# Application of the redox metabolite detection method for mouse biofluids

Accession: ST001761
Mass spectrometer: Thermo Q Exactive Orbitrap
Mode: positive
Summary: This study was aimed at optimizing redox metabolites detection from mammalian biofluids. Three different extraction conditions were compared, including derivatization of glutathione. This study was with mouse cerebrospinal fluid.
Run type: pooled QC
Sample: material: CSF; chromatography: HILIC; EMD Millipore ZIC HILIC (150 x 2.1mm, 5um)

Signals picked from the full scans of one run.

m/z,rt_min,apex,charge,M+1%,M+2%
215.102,4.45,1.3e5,-,-,-
143.081,4.48,1.5e6,1,8,-
836.914,4.50,5.4e5,1,37,-
157.170,4.50,1.8e5,-,-,-
852.888,4.50,1.3e5,-,-,-
125.071,4.53,1.7e5,-,-,-
289.055,4.55,4.0e5,-,-,-
334.113,4.58,3.5e5,1,14,-
297.180,4.58,2.5e5,-,-,-
199.071,4.58,1.7e5,-,-,-
904.831,4.58,1.4e5,-,-,-
74.096,4.60,6.7e6,-,-,-
217.082,4.60,4.8e5,1,10,-
474.009,4.60,1.7e5,1,25,-
450.933,4.60,1.6e5,-,-,-
114.066,4.70,2.1e6,-,-,-
210.133,4.70,1.5e5,-,-,-
838.912,4.72,1.4e5,-,-,-
188.055,4.72,1.2e5,-,-,-
464.373,4.75,2.0e5,-,-,-
415.098,4.87,5.9e5,1,18,-
166.086,4.90,1.4e6,1,9,-
176.113,4.92,4.0e6,-,-,-
129.105,4.92,1.8e6,-,-,-
120.081,4.92,8.0e5,1,9,-
201.087,4.92,3.5e5,1,11,-
437.080,4.92,3.4e5,1,16,-
175.110,4.92,3.0e5,-,-,-
158.118,4.95,3.1e5,-,-,-
128.101,4.95,1.5e5,-,-,-
148.060,5.02,4.2e5,-,-,-
317.097,5.04,1.6e5,-,-,-
476.394,5.04,1.5e5,1,26,-
492.405,5.14,1.3e5,-,-,-
572.488,5.24,2.7e5,-,-,-
137.046,5.27,1.8e6,1,6,-
284.196,5.27,2.8e5,-,-,-
545.461,5.27,2.3e5,-,-,-
112.051,5.27,1.4e5,-,-,-
930.848,5.27,1.3e5,-,-,-
182.104,5.29,1.3e5,-,-,-
74.096,5.37,8.2e6,-,-,-
173.092,5.37,1.1e6,1,7,-
436.342,5.37,2.8e5,-,-,-
74.096,5.47,7.3e6,-,-,-
129.066,5.47,3.5e5,-,-,-
111.055,5.49,2.7e5,-,-,-
448.290,5.49,1.3e5,-,-,-
74.096,5.52,6.5e6,-,-,-
407.269,5.52,2.3e5,-,-,-
139.119,5.59,1.3e6,-,-,-
144.102,5.59,3.7e5,1,8,-
132.102,5.62,3.0e5,-,-,-
171.149,5.74,1.2e6,-,-,-
76.076,5.82,1.6e5,-,-,-
128.953,5.82,1.6e5,-,-,-
204.123,5.87,8.1e5,1,10,-
137.046,5.87,4.7e5,-,-,-
440.943,5.87,4.6e5,1,17,10
173.056,5.92,1.2e5,-,-,-
291.070,5.94,1.5e5,-,-,-
269.088,5.97,1.7e5,-,-,-
106.086,5.97,1.4e5,-,-,-
130.159,5.99,2.8e6,1,9,-
92.110,6.07,1.9e5,-,-,-
74.097,6.12,4.1e6,-,-,-
118.086,6.14,9.9e5,1,6,-
165.051,6.14,1.2e5,-,-,-
367.005,6.17,5.9e5,1,13,9
410.969,6.17,2.3e5,1,15,-
245.077,6.17,1.7e5,-,-,-
219.097,6.17,1.6e5,-,-,-
388.987,6.17,1.6e5,-,-,-
231.097,6.17,1.2e5,-,-,-
271.092,6.19,6.0e5,1,11,-
192.050,6.19,4.4e5,-,-,-
257.077,6.19,2.1e5,-,-,-
156.072,6.24,2.7e6,-,-,-
150.058,6.24,1.1e6,1,6,5
188.071,6.24,5.4e5,1,11,-
133.032,6.24,2.4e5,-,-,-
164.092,6.24,2.4e5,-,-,-
242.113,6.24,1.8e5,-,-,-
74.096,6.27,6.4e6,-,-,-
138.049,6.27,7.9e5,-,-,-
172.060,6.27,2.3e5,-,-,-
130.050,6.29,3.7e5,-,-,-
211.069,6.29,2.3e5,-,-,-
203.103,6.32,9.7e5,1,9,55
189.087,6.32,8.1e5,1,10,-
74.096,6.34,5.6e6,-,-,-
102.055,6.34,1.4e5,-,-,-
170.970,6.37,4.5e5,-,-,-
233.003,6.42,1.8e5,-,-,-
189.039,6.42,1.2e5,-,-,-
139.050,6.47,9.1e5,1,6,-
244.093,6.47,2.6e5,-,-,-
418.961,6.47,1.5e5,-,-,-
138.055,6.47,1.2e5,-,-,-
74.096,6.49,5.7e6,-,-,-
112.051,6.52,2.0e5,-,-,-
141.066,6.54,1.5e5,-,-,-
159.076,6.57,1.8e5,-,-,-
74.097,6.62,6.0e6,-,-,-
229.154,6.72,2.5e5,1,14,-
451.007,6.74,2.1e5,1,16,-
174.998,6.77,4.8e5,-,-,-
185.165,6.77,1.7e5,1,14,-
282.119,6.84,1.4e5,-,-,-
204.087,6.87,1.2e5,-,-,-
217.082,6.89,2.4e5,1,13,-
244.079,6.94,1.3e5,-,-,-
120.066,7.02,4.1e5,-,-,-
130.159,7.04,1.3e6,-,-,-
170.092,7.04,4.6e5,1,8,-
118.086,7.04,2.9e5,-,-,-
275.087,7.04,1.2e5,-,-,-
171.149,7.09,1.2e6,-,-,-
128.953,7.09,2.7e5,-,-,-
124.100,7.12,7.0e5,-,-,-
77.091,7.12,1.5e5,-,-,-
150.998,7.30,1.7e5,-,-,-
230.027,7.35,4.9e5,-,-,-
122.084,7.40,5.8e6,-,-,-
116.071,7.40,2.4e5,-,-,-
217.082,7.40,2.1e5,-,-,-
225.072,7.42,3.6e5,-,-,-
190.035,7.42,3.0e5,-,-,-
121.081,7.42,2.3e5,-,-,-
253.103,7.42,2.2e5,-,-,-
74.097,7.45,5.1e6,-,-,-
208.045,7.45,2.3e5,-,-,-
122.084,7.47,5.4e6,-,-,-
75.076,7.47,1.9e5,-,-,-
247.092,7.47,1.8e5,-,-,-
182.081,7.50,8.1e5,1,9,-
170.092,7.50,3.6e5,1,8,-
118.123,7.50,3.4e5,-,-,-
136.076,7.50,1.8e5,-,-,-
191.105,7.50,1.2e5,-,-,-
192.108,7.52,2.0e6,-,-,-
174.085,7.52,4.3e5,-,-,-
145.100,7.52,3.8e5,-,-,-
189.123,7.52,1.3e5,-,-,-
165.055,7.55,2.1e5,-,-,-
236.014,7.62,6.6e5,1,8,-
256.092,7.65,2.4e5,1,12,-
74.097,7.72,5.5e6,-,-,-
189.087,7.75,2.0e5,-,-,-
74.096,7.77,7.7e6,-,-,-
122.081,7.77,5.7e5,-,-,-
89.035,7.82,3.6e5,-,-,-
209.003,7.85,3.7e5,1,7,-
278.087,7.87,1.2e5,-,-,-
130.159,7.92,1.6e6,1,8,-
114.091,7.92,6.7e5,-,-,-
171.113,7.92,5.8e5,-,-,-
190.107,7.92,4.5e5,-,-,-
239.139,7.92,3.2e5,-,-,-
194.085,7.92,2.3e5,-,-,-
339.264,7.92,1.5e5,1,23,-
249.108,7.92,1.4e5,-,-,-
74.096,7.95,8.8e6,-,-,-
162.112,7.95,3.6e6,1,8,-
89.035,7.95,6.8e5,-,-,-
203.066,7.95,6.6e5,1,8,-
237.108,7.95,4.0e5,-,-,-
185.056,7.95,2.0e5,-,-,-
225.048,7.95,1.6e5,-,-,-
172.067,8.00,1.4e6,-,-,-
160.133,8.00,3.8e5,1,9,-
181.008,8.05,4.9e5,-,-,-
175.108,8.05,4.8e5,1,12,-
74.096,8.07,7.2e6,-,-,-
166.053,8.07,7.3e5,-,-,-
172.067,8.10,1.8e6,-,-,-
194.049,8.10,2.4e5,-,-,-
154.043,8.10,1.5e5,-,-,-
713.066,8.10,1.3e5,-,-,-
212.095,8.12,2.7e6,1,8,5
202.035,8.12,5.2e5,1,10,-
565.999,8.12,3.1e5,1,29,-
339.027,8.12,1.3e5,-,-,-
298.093,8.12,1.3e5,-,-,-
365.174,8.15,1.4e5,-,-,-
192.050,8.25,1.2e6,1,7,-
183.162,8.27,1.5e5,-,-,-
276.144,8.30,1.4e5,-,-,-
277.089,8.30,1.4e5,-,-,-
74.096,8.35,6.6e6,-,-,-
236.014,8.37,4.3e5,-,-,-
205.068,8.40,6.3e5,1,6,-
74.096,8.42,8.0e6,-,-,-
255.008,8.47,1.3e5,-,-,-
414.006,8.55,3.3e5,1,14,-
203.066,8.57,7.0e5,1,8,-
225.048,8.57,5.3e5,1,9,-
248.016,8.57,1.2e5,-,-,-
263.073,8.60,5.1e5,1,7,-
219.097,8.62,2.4e5,-,-,-
274.092,8.62,1.8e5,-,-,-
214.032,8.65,1.3e6,1,8,-
332.095,8.65,4.2e5,1,13,-
292.102,8.65,1.7e5,-,-,-
230.006,8.65,1.3e5,-,-,-
310.113,8.67,5.0e5,1,12,-
463.145,8.67,2.4e5,1,22,-
312.120,8.70,1.5e5,-,-,-
307.026,8.73,3.6e5,-,-,-
175.072,8.73,1.8e5,1,15,-
302.070,8.73,1.2e5,-,-,-
441.162,8.75,4.1e7,1,21,3
120.065,8.75,1.3e6,1,6,-
125.076,8.75,6.7e5,-,-,-
294.109,8.75,2.8e5,1,17,-
187.069,8.75,2.6e5,-,-,-
178.058,8.75,1.6e5,-,-,-
74.060,8.75,1.5e5,-,-,-
391.101,8.77,1.8e5,-,-,-
236.998,8.77,1.4e5,-,-,-
572.232,8.77,1.3e5,-,-,-
165.088,8.85,1.5e7,-,-,-
156.077,8.85,1.0e7,1,7,1
118.079,8.85,2.0e6,-,-,-
164.085,8.85,5.8e5,-,-,-
221.003,8.85,5.2e5,-,-,-
110.071,8.85,5.1e5,1,12,-
164.091,8.85,3.0e5,-,-,-
132.071,8.85,2.3e5,-,-,-
106.086,8.85,1.3e5,-,-,-
476.394,8.85,1.2e5,-,-,-
219.995,8.90,6.3e5,1,6,-
132.066,8.90,3.2e5,-,-,-
302.994,8.90,1.6e5,-,-,-
255.145,8.90,1.2e5,-,-,-
230.027,8.92,5.8e5,-,-,-
114.066,8.92,2.2e5,-,-,-
281.029,8.92,2.0e5,-,-,-
403.044,8.92,1.3e5,-,-,-
132.077,8.95,4.1e7,1,0,-
203.052,8.95,5.2e6,1,6,1
232.042,8.95,3.3e6,1,8,2
133.080,8.95,1.5e6,1,8,-
387.070,8.95,1.3e6,1,15,3
104.071,8.95,5.6e5,-,-,-
234.077,8.95,4.8e5,1,9,-
244.079,8.95,4.5e5,-,-,-
133.074,8.95,3.5e5,-,-,-
386.073,8.95,3.5e5,-,-,-
180.086,8.95,3.0e5,-,-,-
298.039,8.95,2.4e5,-,-,-
566.041,8.95,2.3e5,-,-,-
396.027,8.95,1.8e5,-,-,-
148.060,8.97,1.8e6,1,5,-
90.055,8.97,1.7e6,1,4,-
258.110,8.97,1.5e6,1,8,-
399.012,8.97,6.4e5,-,-,-
333.086,8.97,6.2e5,1,13,13
214.995,8.97,4.5e5,-,-,-
94.062,8.97,4.0e5,-,-,-
162.076,8.97,2.9e5,-,-,-
336.089,8.97,2.5e5,-,-,-
201.025,8.97,2.4e5,-,-,-
233.026,8.97,2.4e5,-,-,-
389.011,8.97,1.2e5,-,-,-
373.037,9.00,6.5e5,1,15,-
382.114,9.00,2.7e5,-,-,-
398.016,9.00,1.6e5,-,-,-
166.071,9.00,1.4e5,-,-,-
199.011,9.00,1.3e5,-,-,-
375.053,9.02,1.1e6,1,15,-
199.021,9.05,1.9e7,1,6,-
383.038,9.05,8.2e6,1,15,3
174.040,9.05,7.7e5,1,8,-
240.047,9.05,3.3e5,-,-,-
210.061,9.05,3.2e5,-,-,-
379.086,9.05,2.2e5,-,-,-
293.097,9.05,2.2e5,-,-,-
132.083,9.05,1.5e5,-,-,-
146.045,9.05,1.4e5,-,-,-
198.097,9.05,1.3e5,-,-,-
372.546,9.05,1.3e5,-,-,-
382.042,9.07,2.1e6,-,-,-
276.998,9.07,1.7e6,-,-,-
141.018,9.07,1.5e6,1,8,-
144.982,9.07,3.9e5,-,-,-
348.070,9.07,3.7e5,-,-,-
435.020,9.07,3.5e5,-,-,-
743.089,9.07,3.4e5,1,30,-
461.016,9.07,3.4e5,1,23,-
233.076,9.10,5.6e5,-,-,-
742.093,9.10,1.3e5,-,-,-
129.018,9.12,8.6e5,1,6,-
360.060,9.12,7.9e5,-,-,-
375.040,9.12,7.0e5,-,-,-
191.066,9.12,2.3e5,-,-,-
209.077,9.12,1.7e5,-,-,-
159.029,9.12,1.5e5,-,-,-
113.023,9.12,1.3e5,-,-,-
400.016,9.12,1.2e5,-,-,-
177.039,9.15,7.2e6,1,7,-
361.057,9.15,3.1e6,1,15,-
378.083,9.15,1.5e6,-,-,-
126.022,9.15,1.2e6,-,-,-
194.066,9.15,9.1e5,-,-,-
567.050,9.15,6.4e5,1,26,-
391.018,9.15,6.1e5,1,17,-
284.028,9.15,5.7e5,2,21,-
372.044,9.15,5.0e5,-,-,-
95.013,9.15,4.7e5,-,-,-
368.082,9.15,4.0e5,-,-,-
551.073,9.15,3.8e5,1,28,-
418.961,9.15,3.4e5,-,-,-
237.006,9.15,3.2e5,-,-,-
255.016,9.15,3.0e5,-,-,-
376.038,9.15,2.9e5,2,29,-
129.066,9.15,2.4e5,-,-,-
85.028,9.15,1.5e5,-,-,-
575.035,9.15,1.3e5,-,-,-
171.149,9.17,1.3e6,-,-,-
171.076,9.17,9.3e5,-,-,-
114.091,9.17,7.7e5,-,-,-
148.073,9.17,6.5e5,1,7,-
377.087,9.17,4.2e5,-,-,-
148.004,9.17,2.4e5,-,-,-
416.067,9.17,2.2e5,1,32,-
256.012,9.17,1.7e5,-,-,-
147.076,9.20,9.9e7,1,6,1
130.050,9.20,8.6e7,1,6,-
101.071,9.20,9.8e5,-,-,-
406.115,9.20,1.6e5,-,-,-
217.129,9.22,1.6e5,-,-,-
507.126,9.22,1.3e5,-,-,-
84.044,9.24,3.5e6,1,5,-
147.070,9.24,7.0e5,-,-,-
147.071,9.24,6.5e5,-,-,-
131.047,9.24,2.9e5,-,-,-
102.055,9.24,2.8e5,-,-,-
281.061,9.24,2.3e5,-,-,-
147.123,9.24,1.9e5,-,-,-
130.089,9.24,1.7e5,-,-,-
130.056,9.27,1.7e5,-,-,-
147.088,9.27,1.5e5,-,-,-
130.059,9.27,1.3e5,-,-,-
148.082,9.29,1.8e5,-,-,-
147.084,9.29,1.7e5,-,-,-
147.125,9.29,1.2e5,-,-,-
74.096,9.32,1.3e7,1,4,-
169.058,9.32,2.6e6,1,5,-
263.087,9.32,3.1e5,-,-,-
185.032,9.32,2.4e5,-,-,-
152.032,9.32,2.2e5,-,-,-
249.108,9.32,1.2e5,-,-,-
102.128,9.34,4.6e5,-,-,-
151.048,9.34,4.4e5,-,-,-
167.154,9.34,1.9e5,-,-,-
267.097,9.34,1.9e5,-,-,-
113.107,9.34,1.7e5,-,-,-
415.042,9.34,1.2e5,-,-,-
191.040,9.37,2.5e5,-,-,-
360.150,9.37,1.2e5,-,-,-
74.096,9.39,1.0e7,1,6,-
221.003,9.42,7.3e5,1,7,-
256.092,9.42,1.2e5,-,-,-
419.017,9.44,1.3e5,-,-,-
365.105,9.47,1.5e6,1,11,-
237.108,9.47,2.1e5,-,-,-
381.079,9.47,1.4e5,-,-,-
74.096,9.57,1.1e7,-,-,-
180.087,9.57,2.6e5,-,-,-
144.066,9.57,1.3e5,-,-,-
162.076,9.59,7.1e5,1,7,-
407.269,9.59,1.9e5,1,29,-
227.114,9.62,8.1e5,1,10,-
136.064,9.67,1.4e5,-,-,-
154.074,9.69,1.0e6,-,-,-
106.050,9.69,2.9e5,-,-,-
128.954,9.69,1.3e5,-,-,-
74.096,9.79,1.0e7,-,-,-
132.077,9.79,3.7e5,-,-,-
263.087,9.79,3.0e5,1,11,-
146.980,9.79,2.0e5,-,-,-
464.373,9.79,2.0e5,-,-,-
441.163,9.79,1.6e5,-,-,-
285.069,9.79,1.3e5,-,-,-
198.085,9.82,3.0e5,-,-,-
436.342,9.82,1.8e5,-,-,-
399.144,9.87,1.5e5,-,-,-
184.073,9.89,3.5e5,1,7,-
139.055,9.89,2.9e5,-,-,-
176.103,9.92,1.4e6,1,6,-
159.076,9.92,1.1e6,1,6,-
139.123,9.92,5.0e5,-,-,-
166.071,9.99,2.6e6,-,-,-
144.987,9.99,1.2e5,-,-,-
156.077,10.03,1.3e6,1,7,-
135.102,10.03,4.7e5,-,-,-
598.000,10.03,3.1e5,1,22,-
132.077,10.03,2.0e5,-,-,-
293.098,10.03,1.9e5,-,-,-
